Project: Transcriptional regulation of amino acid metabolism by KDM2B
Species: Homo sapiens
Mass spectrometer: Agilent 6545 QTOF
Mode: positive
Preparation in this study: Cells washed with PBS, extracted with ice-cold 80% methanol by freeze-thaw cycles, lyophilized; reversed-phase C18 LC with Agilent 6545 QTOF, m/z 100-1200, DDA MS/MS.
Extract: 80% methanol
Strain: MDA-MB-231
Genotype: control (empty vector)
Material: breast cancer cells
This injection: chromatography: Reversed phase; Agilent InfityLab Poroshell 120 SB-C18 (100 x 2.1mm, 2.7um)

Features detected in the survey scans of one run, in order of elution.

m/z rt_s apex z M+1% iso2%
231.1156 688 2.1e5 - - -
857.6689 688 1.8e5 - - -
911.0207 688 1.6e5 - - -
769.2404 689 6.9e5 - - -
714.8916 689 3.4e5 - - -
857.4690 689 3.1e5 - - -
645.3711 690 1.1e6 2 65 -
569.9801 690 6.1e5 3 92 -
428.2383 692 2.6e5 1 22 -
221.1166 692 2.3e5 - - -
400.2068 692 2.2e5 - - -
155.1063 692 1.2e6 1 13 -
705.1372 692 3.6e5 - - -
383.1796 692 3.1e5 1 24 -
165.0908 693 3.3e5 - - -
163.1325 693 1.7e5 - - -
1052.8016 694 2.0e5 2 80 -
842.6432 694 1.6e5 - - -
842.4428 695 1.8e5 - - -
276.2158 696 1.9e5 - - -
231.1581 697 3.8e5 - - -
183.1485 697 7.2e5 1 10 -
222.0906 699 2.8e5 - - -
111.0440 699 3.2e5 - - -
185.1166 699 2.5e5 - - -
294.2421 699 2.4e5 - - -
211.1797 700 2.0e5 - - -
239.1268 701 1.7e5 - - -
127.0387 701 1.7e5 - - -
217.1427 702 4.9e5 - - -
203.1272 702 3.9e5 - - -
162.9883 702 2.0e5 - - -
248.1845 702 1.7e5 - - -
788.1957 703 6.4e5 2 54 -
788.4476 703 5.7e5 - - -
787.9441 703 3.3e5 1 54 -
220.1538 703 2.4e5 - - -
186.0908 704 4.3e5 - - -
97.1013 704 2.6e5 - - -
408.2578 704 1.7e5 1 33 -
